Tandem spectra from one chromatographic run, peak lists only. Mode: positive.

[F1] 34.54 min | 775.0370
184.0430, 137
224.9581, 34
226.0360, 44
239.0660, 35
314.0130, 42
314.3781, 542
315.3280, 999
355.9001, 49
383.8480, 69
425.6950, 72
467.7080, 59
468.0520, 49
509.9250, 138
513.7950, 81
541.9660, 106
551.9960, 32
577.8600, 89
590.8680, 35
605.0700, 56
715.0151, 107

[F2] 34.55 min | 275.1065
56.8891, 131
70.9530, 76
81.0210, 86
85.0500, 64
92.9651, 65
95.0910, 206
97.0760, 74
105.0060, 999
109.0520, 133
111.0851, 96
121.0571, 103
123.0760, 362
125.0420, 70
133.1380, 104
134.9991, 90
137.1490, 62
145.1851, 48
147.1620, 78
149.0741, 135
151.0391, 62
161.0081, 56
163.1461, 75
165.0090, 97
172.9281, 107
175.1141, 116
177.1171, 88
187.1410, 61
191.1300, 48
197.0410, 619
201.2240, 97
215.1970, 72
217.0731, 62
219.1411, 89
229.0791, 62
256.9370, 50
257.2960, 262

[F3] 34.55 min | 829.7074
86.0241, 58
146.8300, 53
184.0571, 999
184.9841, 79
286.2030, 33
355.0351, 32
567.3651, 41
648.5861, 188
772.5920, 94

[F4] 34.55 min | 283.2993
54.9470, 109
88.0810, 377
142.0560, 999

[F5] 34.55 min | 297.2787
57.0230, 318
58.9680, 33
69.0650, 190
71.0560, 171
73.0120, 224
75.0340, 123
78.9911, 33
81.0421, 209
83.1020, 159
85.0091, 55
86.9090, 38
91.0310, 222
92.9920, 130
95.0160, 105
97.0360, 116
111.1010, 70
121.1230, 101
125.0480, 57
135.0700, 56
139.0510, 50
149.1390, 47
153.0490, 43
181.0040, 31
187.0391, 41
195.0440, 50
199.0360, 64
203.0810, 32
225.0590, 277
225.9430, 184
226.9250, 999
229.1791, 110
233.1280, 55
279.2150, 94
280.8730, 104
281.2360, 48
282.9131, 250

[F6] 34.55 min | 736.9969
122.9471, 152
135.0740, 193
184.2220, 310
184.9921, 181
210.2650, 160
356.6850, 256
371.3020, 177
384.8940, 539
389.6780, 118
399.6581, 145
400.0520, 189
403.7820, 118
409.2300, 131
426.7601, 579
511.0240, 999
514.8460, 158
516.9670, 239
517.7220, 129
527.1980, 135
546.1910, 120
552.3470, 139
553.1561, 587
557.8110, 203
575.4960, 157
577.7920, 307
580.6650, 133
595.0140, 159
608.4731, 265
616.7750, 135
619.8210, 802
658.8380, 834
659.3690, 170
661.7510, 118
665.1840, 124
673.9540, 153
691.2841, 167

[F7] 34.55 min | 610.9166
73.0290, 92
148.9491, 31
166.9381, 35
220.9191, 74
221.9030, 42
222.2521, 40
239.1060, 62
240.2090, 32
285.0570, 113
285.9220, 119
298.9991, 69
300.2531, 89
312.2790, 32
345.0610, 33
355.0870, 508
356.0390, 999
374.0381, 40
384.7930, 67
401.7440, 46
414.9471, 63
416.2340, 37
418.8470, 33
420.0461, 49
426.8280, 116
441.8071, 107
468.8881, 113
472.4930, 31
484.1330, 35
490.1541, 51
510.9250, 109
514.5980, 47
515.1220, 44
542.6951, 32
543.0251, 41
592.5970, 30

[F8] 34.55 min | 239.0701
44.9190, 351
55.0030, 104
56.9980, 377
58.9290, 85
69.0100, 131
70.9481, 102
73.0611, 380
81.1101, 179
83.1180, 79
85.0320, 95
89.0240, 366
91.0820, 511
95.0360, 237
97.0431, 118
104.9441, 427
107.0760, 120
109.0670, 113
111.0990, 84
123.0601, 253
125.1311, 65
127.1461, 69
133.0740, 200
136.9930, 144
147.0290, 64
149.1610, 77
150.9730, 62
155.2000, 71
161.0621, 70
163.0160, 184
165.0320, 113
169.1360, 99
175.1101, 59
179.0620, 110
183.0210, 67
193.1790, 114
221.0891, 999

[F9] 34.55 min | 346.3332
55.0281, 220
56.9341, 465
61.9310, 212
68.9831, 595
71.0750, 166
73.0750, 203
73.9880, 292
80.9771, 432
83.1060, 538
84.9891, 236
86.9600, 313
95.1050, 675
97.1050, 437
99.0110, 999
99.9951, 250
110.9850, 434
113.0351, 163
121.0510, 354
128.0120, 174
135.1501, 272
143.0481, 233
143.8720, 172
145.0300, 268
156.8510, 202
165.0361, 186
175.0111, 167
184.9780, 391
198.9661, 213
204.8850, 163
246.2121, 240
248.0510, 160
272.2281, 343
283.3180, 212
317.9810, 401
328.3080, 264
329.1700, 289

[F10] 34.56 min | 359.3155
54.9420, 132
56.9650, 137
71.0660, 112
73.0250, 58
81.0701, 84
83.0750, 65
91.0150, 70
94.9420, 93
96.9710, 48
99.0731, 999
100.0301, 405
109.1281, 92
111.1001, 36
137.0900, 34
161.0001, 31
177.0650, 47
225.0861, 40
226.1651, 47
269.0581, 63
270.0891, 140
271.2080, 46
340.9980, 61
341.3220, 73

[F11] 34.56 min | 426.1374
57.0330, 45
68.9611, 32
71.0880, 66
85.0691, 59
99.0440, 62
101.0870, 250
210.9660, 82
228.1590, 45
229.0080, 591
231.0561, 47
270.9800, 643
279.0610, 36
282.1870, 38
349.0830, 215
354.2900, 37
355.1740, 67
355.7640, 999
356.7390, 95
370.0230, 56
373.2540, 50
383.8690, 376
390.1670, 31
391.0991, 32
397.7720, 73

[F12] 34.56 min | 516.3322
70.9190, 49
80.9600, 62
85.1000, 113
89.9831, 86
95.0650, 44
100.1240, 44
102.1271, 999
119.0870, 462
127.0480, 109
133.0380, 62
135.0961, 66
145.0220, 38
155.1690, 39
216.9791, 32
234.1091, 33
327.2000, 231
333.3551, 38
339.7280, 36
340.8820, 38
343.2340, 34
355.1931, 367
368.9540, 39
391.3630, 31
404.1171, 86
415.3391, 77
428.2330, 37
439.1430, 53
460.3661, 69
481.3690, 42
488.7900, 34
498.4001, 54
499.3671, 71

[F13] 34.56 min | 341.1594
54.9300, 145
57.0321, 449
66.9960, 58
68.9960, 68
70.9871, 241
73.0260, 768
83.0810, 105
85.0500, 152
91.0210, 763
97.1131, 105
99.0201, 999
107.0441, 30
109.1090, 154
111.0990, 61
123.0720, 110
267.3030, 33
269.0691, 62
285.2150, 77
298.9491, 33
324.6850, 69
325.0630, 218

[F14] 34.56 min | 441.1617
68.9310, 34
83.1060, 34
99.0480, 999
102.0861, 31
121.0541, 35
158.9830, 122
181.0220, 67
199.1000, 32
265.2790, 54
315.0950, 68
329.1340, 31
352.0080, 225
352.4030, 67
357.0800, 124
370.7750, 53
381.1620, 83
385.0580, 54

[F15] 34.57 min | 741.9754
94.9920, 61
184.0810, 332
185.0060, 195
286.2711, 70
346.2541, 84
354.8201, 121
359.2620, 58
382.7170, 271
397.7430, 104
411.0741, 173
425.7721, 358
440.8510, 65
452.6620, 238
453.1001, 151
467.3820, 88
467.7290, 220
468.9480, 74
480.7870, 90
482.8960, 191
487.7290, 88
494.8620, 548
507.8011, 78
509.9190, 688
510.5041, 59
523.9860, 118
532.7101, 55
536.9431, 956
545.6720, 70
552.3481, 69
559.6890, 80
562.9501, 76
576.6121, 101
576.9630, 137
610.8300, 64
618.8550, 999
634.2870, 57

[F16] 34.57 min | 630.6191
250.3031, 34
252.1830, 101
262.3170, 509
264.2830, 999
280.2510, 115
282.2770, 129
548.9921, 37
612.6060, 103
630.6100, 582

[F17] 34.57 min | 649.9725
184.1050, 92
250.1880, 82
252.2380, 99
253.1970, 114
262.1040, 142
265.3030, 276
281.3200, 128
282.3130, 98
283.2631, 134
315.9400, 85
353.7870, 252
355.7310, 118
357.6890, 118
381.4350, 141
381.8300, 153
384.7170, 122
424.1880, 213
438.3300, 254
440.3720, 129
442.2780, 84
465.7420, 207
466.0480, 436
480.9441, 171
482.7101, 98
483.9050, 189
507.7491, 147
508.1310, 376
523.1110, 405
534.7751, 161
549.9141, 999
550.4110, 347
554.8671, 80
571.2380, 102
578.4310, 144
581.9630, 327
631.5760, 285

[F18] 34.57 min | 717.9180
183.8830, 325
184.2041, 521
356.7730, 111
386.0940, 287
386.8260, 999
401.8820, 149
427.8360, 145
428.7790, 661
429.1940, 111
443.9871, 162
457.7710, 146
469.0510, 101
469.8640, 214
470.8000, 920
471.1950, 206
484.9901, 237
485.5450, 202
485.8831, 268
496.7071, 117
511.7361, 144
512.2050, 102
512.8760, 966
516.7451, 379
517.3361, 175
521.8950, 160
523.7720, 225
538.1721, 104
538.7100, 198
544.7911, 625
565.9510, 408
566.4750, 114
566.9440, 133
580.9720, 697
594.0020, 246
607.9730, 867
657.9700, 103

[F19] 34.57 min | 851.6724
70.9610, 30
184.1040, 999
185.0890, 150
668.6331, 406
707.5350, 31
792.7350, 213

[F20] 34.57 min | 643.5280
71.0101, 106
81.1100, 43
83.0841, 56
95.0621, 68
109.1400, 51
286.3040, 36
313.3481, 46
314.2340, 63
341.2720, 779
342.3961, 999
607.6850, 52
608.5861, 818
625.2720, 30

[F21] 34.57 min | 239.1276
54.9010, 115
56.9670, 328
58.9670, 49
66.9220, 39
69.0150, 84
71.0030, 68
72.9810, 278
80.9820, 131
83.0340, 72
85.0301, 95
89.0760, 144
90.9621, 407
91.9351, 45
94.9790, 138
97.0330, 91
105.0080, 174
109.1160, 140
111.0860, 70
119.0770, 71
123.0651, 178
125.1101, 45
133.0181, 92
134.9860, 57
144.9971, 51
148.9901, 64
151.0430, 43
160.9680, 84
162.9360, 62
165.0541, 109
169.0730, 39
175.0701, 51
179.1981, 41
183.0211, 44
193.0120, 63
211.0150, 70
221.0211, 999

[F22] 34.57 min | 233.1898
40.9181, 117
54.9810, 197
56.9791, 999
59.0220, 229
67.0730, 114
69.0350, 300
71.0210, 106
81.1010, 155
83.0510, 190
93.1040, 228
95.1080, 342
99.0360, 136
105.0160, 289
107.0610, 388
109.0400, 228
119.1610, 162
121.1400, 394
123.1660, 148
131.0141, 176
135.1710, 331
145.1101, 221
147.0030, 184
149.0270, 215
159.0550, 285
161.1040, 104
163.0171, 361
172.9821, 151
175.0781, 240
177.0410, 584
178.1160, 315
187.1171, 331
190.2201, 118
191.0450, 485
205.1961, 266
215.1671, 328
216.8210, 106

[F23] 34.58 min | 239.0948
44.9060, 306
55.0390, 282
56.9810, 564
58.8951, 246
68.9690, 263
72.9611, 522
74.0510, 158
80.9390, 154
83.0410, 261
84.8991, 180
86.0790, 229
89.1100, 333
91.0020, 440
91.9461, 185
95.8780, 143
97.0600, 390
98.9681, 148
105.0790, 180
110.9600, 312
123.1100, 187
124.0511, 256
129.9480, 168
135.9560, 144
138.0340, 150
138.9320, 217
144.9021, 144
146.1470, 150
148.0371, 159
152.9221, 238
166.1490, 167
184.0410, 199
194.0991, 330
198.2031, 310
211.9581, 277
221.9610, 999
223.0411, 190

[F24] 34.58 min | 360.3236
56.9170, 141
71.0101, 150
82.9190, 239
84.9580, 186
95.1221, 286
99.0780, 177
100.9890, 158
105.0001, 159
109.0091, 619
121.1170, 365
123.0681, 359
129.0381, 999
131.1120, 150
142.0281, 226
149.0710, 118
151.0981, 340
159.1270, 122
162.9660, 195
164.0581, 192
165.1330, 179
177.0920, 195
185.0750, 586
196.7861, 125
199.0820, 145
226.2480, 151
229.2880, 121
245.1920, 141
255.2150, 411
272.8870, 218
274.8050, 120
285.2971, 154
301.0540, 260
306.8910, 206
319.2931, 234
343.2810, 645
344.1820, 273

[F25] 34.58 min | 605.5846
69.0701, 35
70.9521, 30
81.0280, 54
83.0920, 62
85.0940, 42
95.0960, 93
97.0990, 51
107.0790, 37
109.0560, 68
111.0850, 35
123.1060, 36
225.2461, 61
236.2641, 33
264.2640, 146
265.2550, 148
283.2590, 42
299.2620, 824
346.3600, 999
570.6321, 788

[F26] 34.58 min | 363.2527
56.9651, 392
80.9580, 39
85.0830, 31
94.9900, 35
109.0900, 43
123.0770, 52
142.8990, 33
149.0110, 999
195.0771, 36
202.1030, 49
251.1480, 84
284.8000, 40
306.8460, 30

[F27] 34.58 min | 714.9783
354.7790, 93
355.9180, 197
370.7921, 88
381.8990, 101
382.8141, 106
384.0641, 149
397.7720, 205
398.8040, 216
399.7600, 236
424.9020, 203
425.8760, 950
439.7850, 80
440.9150, 454
441.8741, 77
466.7340, 162
467.1371, 112
467.7191, 702
468.1511, 300
471.5650, 138
476.8020, 124
478.7900, 97
482.8370, 395
494.8360, 92
508.8400, 93
509.8880, 999
513.8820, 668
514.7330, 84
541.9580, 379
548.9800, 97
550.8470, 79
563.9750, 297
577.8810, 823
578.2420, 94
590.8980, 293
591.9150, 83
604.9570, 578

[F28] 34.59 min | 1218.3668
149.0020, 165
175.0620, 37
221.1230, 48
223.0050, 46
225.0960, 99
239.0930, 47
268.9280, 37
280.9581, 63
283.2190, 37
284.9471, 402
298.7101, 57
299.0291, 369
299.3391, 73
313.2790, 68
339.0120, 95
340.7610, 66
344.9460, 37
355.0721, 999
357.9380, 38
359.0300, 574
371.0770, 86
371.4370, 83
415.1030, 47
429.1590, 122
621.7690, 82
624.2870, 32
625.3440, 61
722.3770, 44
790.9570, 39
855.8961, 37
969.7930, 58

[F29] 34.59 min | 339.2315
54.9700, 175
57.0020, 418
66.9890, 188
68.9670, 654
71.0661, 482
72.0720, 138
81.0311, 339
82.0161, 121
83.0291, 725
84.0720, 155
85.0020, 338
93.0850, 193
95.0870, 540
97.0630, 962
98.0690, 338
100.1150, 256
107.1221, 228
109.0841, 333
111.0871, 523
112.0710, 223
114.0550, 203
115.0760, 162
121.0881, 319
122.1310, 129
123.1540, 205
125.0471, 254
128.1010, 131
129.0641, 97
135.1070, 320
136.0940, 226
149.1620, 147
164.0620, 163
283.1560, 999
304.3361, 433
321.2870, 145
322.3530, 422

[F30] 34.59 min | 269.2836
54.9830, 325
57.0280, 156
68.9970, 83
70.9720, 44
81.0511, 71
82.9830, 82
85.0900, 45
95.0070, 61
99.0920, 999
109.0950, 41
121.1120, 39
123.1060, 39
125.1310, 51
153.1361, 37
209.2120, 69
213.2590, 51
251.2280, 39

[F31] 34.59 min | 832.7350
86.0431, 160
146.9690, 154
184.0990, 801
185.0361, 38
341.1601, 38
627.5650, 120
649.6110, 999
773.5920, 341

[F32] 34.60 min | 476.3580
73.0690, 108
91.0750, 85
116.9610, 62
148.9870, 421
167.0090, 459
221.0860, 676
223.0831, 32
225.0170, 730
226.9850, 148
239.0011, 999
281.0270, 160
285.0110, 50
294.6920, 32
295.0891, 700
298.9580, 798
313.0070, 131
339.1980, 35
355.0591, 108
369.1520, 618
381.3351, 210

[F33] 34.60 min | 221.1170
42.9291, 33
57.0290, 60
73.0510, 999
74.0290, 490
75.0241, 33
77.0191, 31
87.0950, 77
88.0730, 47
91.0571, 713
92.0330, 470
94.9411, 46
110.1100, 50
137.1580, 30
138.0820, 61
161.0260, 47
162.0371, 73
165.0090, 35
166.1151, 94
179.9330, 44
194.1200, 76
204.1550, 49

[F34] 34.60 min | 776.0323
184.1020, 380
315.2600, 409
316.2160, 222
355.0161, 113
356.9431, 132
385.0001, 320
399.6841, 171
400.7130, 203
425.7890, 229
427.0030, 556
441.4220, 104
441.8470, 493
442.9250, 97
467.6741, 129
468.8620, 790
479.9201, 98
483.9221, 516
484.7850, 118
509.9900, 124
510.8110, 999
511.1940, 554
514.7670, 750
515.8570, 99
525.8071, 107
526.5681, 98
527.0130, 203
541.7830, 115
542.9000, 888
564.9191, 210
570.7801, 108
578.9951, 909
584.9081, 105
591.9060, 382
592.4930, 120
606.0421, 633
716.0950, 666

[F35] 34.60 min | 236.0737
55.9610, 145
56.9390, 400
57.9331, 64
58.9460, 38
77.0100, 89
87.0370, 31
95.0260, 412
101.9840, 67
104.1061, 153
105.1240, 89
107.0680, 39
133.1280, 65
135.0330, 39
140.9730, 472
179.0511, 77
180.0400, 261
218.0350, 35
219.0200, 999

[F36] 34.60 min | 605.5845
67.0100, 43
69.0220, 45
71.0761, 51
73.9561, 44
83.0730, 108
95.0631, 110
95.9920, 35
109.0221, 52
111.9761, 39
123.1391, 81
137.0951, 45
143.1161, 47
201.9290, 83
207.1260, 31
244.1711, 56
265.2490, 121
266.2241, 181
299.2870, 451
300.1830, 453
346.2880, 263
347.3170, 619
353.7060, 35
416.7990, 51
427.9430, 32
479.2201, 32
480.9171, 32
500.9590, 42
522.8600, 43
571.5950, 999

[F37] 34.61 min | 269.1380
42.9110, 58
54.9520, 400
57.0791, 704
67.0400, 98
69.0501, 124
70.9961, 531
72.0420, 61
81.9881, 106
85.0311, 71
88.1220, 156
95.0540, 87
97.0280, 110
98.1000, 106
99.0251, 999
100.0040, 392
109.1001, 131
110.0890, 82
123.0690, 63
125.1381, 72
136.1220, 48
142.9520, 70
153.9961, 93
158.1140, 253
163.9680, 61
166.1761, 53
166.9190, 50
168.1600, 82
196.1360, 78
200.1980, 142
202.2290, 52
209.9461, 106
225.1881, 75
228.2260, 154
241.8400, 58
252.1940, 186
253.0270, 51

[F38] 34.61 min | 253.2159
54.9601, 227
56.9631, 930
58.9250, 115
66.9721, 155
69.0001, 381
70.9830, 190
80.9940, 300
83.0520, 255
85.0630, 181
97.0940, 341
98.9891, 999
105.0470, 88
109.0880, 339
111.0910, 132
113.0010, 87
119.0470, 91
121.1311, 177
122.9930, 374
125.1100, 95
135.0190, 125
137.1140, 93
141.0591, 583
147.0641, 95
150.9641, 221
155.0820, 132
159.1370, 93
165.0710, 89
179.0750, 401
183.0460, 92
193.1390, 171
197.1770, 984
206.9870, 172
211.0820, 157
225.1300, 343
228.9191, 774
235.0821, 144

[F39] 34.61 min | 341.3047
54.9601, 94
57.0020, 327
57.9841, 81
69.0680, 181
71.0380, 504
72.0320, 207
73.0010, 279
73.9670, 327
81.0510, 135
82.0311, 77
83.1181, 201
85.0810, 339
86.0981, 100
91.0080, 999
92.0761, 235
93.0860, 85
95.0280, 289
97.1030, 86
98.9871, 414
100.0480, 200
111.0811, 89
112.0080, 130
135.0180, 127
137.1580, 80
177.1150, 89
187.9421, 66
201.1141, 119
208.1850, 97
210.9850, 81
223.2490, 81
282.2970, 68
307.1300, 69
314.3310, 89
324.2760, 182
325.3141, 85
325.9021, 221

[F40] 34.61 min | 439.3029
56.9631, 79
71.0791, 31
95.0661, 45
102.0980, 52
120.9521, 44
225.0631, 43
327.1281, 999
379.3651, 166
383.1830, 999
421.1620, 66

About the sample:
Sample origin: Homo sapiens
Mass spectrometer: Orbitrap Eclipse
Study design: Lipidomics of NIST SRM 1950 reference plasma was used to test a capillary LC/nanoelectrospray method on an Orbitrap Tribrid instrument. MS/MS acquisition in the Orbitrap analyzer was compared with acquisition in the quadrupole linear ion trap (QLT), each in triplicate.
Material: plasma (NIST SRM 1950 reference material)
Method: MS/MS in quadrupole linear ion trap
Project: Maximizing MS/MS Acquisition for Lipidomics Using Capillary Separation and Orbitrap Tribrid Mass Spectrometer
